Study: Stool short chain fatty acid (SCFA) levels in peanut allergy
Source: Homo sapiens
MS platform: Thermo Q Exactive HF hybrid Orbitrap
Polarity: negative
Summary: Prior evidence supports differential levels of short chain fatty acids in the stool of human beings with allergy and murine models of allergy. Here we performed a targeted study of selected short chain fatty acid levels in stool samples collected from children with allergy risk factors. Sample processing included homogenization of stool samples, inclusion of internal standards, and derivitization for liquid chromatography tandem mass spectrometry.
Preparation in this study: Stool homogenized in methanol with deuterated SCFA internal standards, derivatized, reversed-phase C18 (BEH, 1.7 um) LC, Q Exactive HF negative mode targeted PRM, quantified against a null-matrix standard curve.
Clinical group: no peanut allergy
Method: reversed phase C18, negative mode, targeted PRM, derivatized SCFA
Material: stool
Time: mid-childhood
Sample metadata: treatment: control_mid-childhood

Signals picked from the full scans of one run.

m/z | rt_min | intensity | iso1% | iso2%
277.8767 | 5.81 | 1.0e4 | - | -
195.0537 | 5.82 | 2.6e4 | - | -
234.7613 | 5.82 | 1.5e4 | - | -
290.8539 | 5.82 | 9.9e3 | - | -
182.9208 | 5.82 | 4.2e4 | - | -
270.1257 | 5.82 | 1.8e4 | - | -
193.8150 | 5.82 | 1.3e4 | - | -
153.8676 | 5.82 | 1.1e4 | - | -
219.8622 | 5.82 | 1.0e4 | - | -
174.9142 | 5.83 | 1.3e4 | - | -
160.9818 | 5.83 | 1.1e4 | - | -
171.9570 | 5.83 | 1.1e4 | - | -
205.9372 | 5.83 | 4.7e4 | - | -
173.0813 | 5.83 | 1.8e4 | - | -
257.9136 | 5.83 | 1.7e4 | - | -
176.9513 | 5.83 | 1.4e4 | - | -
178.8145 | 5.83 | 1.3e4 | - | -
219.9341 | 5.83 | 1.2e4 | - | -
182.9209 | 5.84 | 3.3e4 | - | -
201.0890 | 5.84 | 1.5e4 | - | -
253.0842 | 5.84 | 1.2e4 | - | -
184.0356 | 5.84 | 1.2e4 | - | -
227.1048 | 5.84 | 1.2e4 | - | -
334.8805 | 5.84 | 1.1e4 | - | -
245.0790 | 5.84 | 1.8e4 | - | -
170.0464 | 5.84 | 1.7e4 | - | -
183.0670 | 5.84 | 1.7e4 | - | -
335.8912 | 5.84 | 1.5e4 | - | -
226.0831 | 5.84 | 1.5e4 | - | -
174.0246 | 5.84 | 1.5e4 | - | -
192.9324 | 5.84 | 1.0e4 | - | -
194.1036 | 5.84 | 2.5e4 | - | -
281.1084 | 5.84 | 2.4e4 | - | -
203.8683 | 5.84 | 1.5e4 | - | -
237.8974 | 5.84 | 1.4e4 | - | -
267.1001 | 5.84 | 1.3e4 | - | -
315.0119 | 5.84 | 1.1e4 | - | -
300.9965 | 5.85 | 2.6e4 | - | -
210.0780 | 5.85 | 2.4e4 | - | -
183.0517 | 5.85 | 2.0e4 | - | -
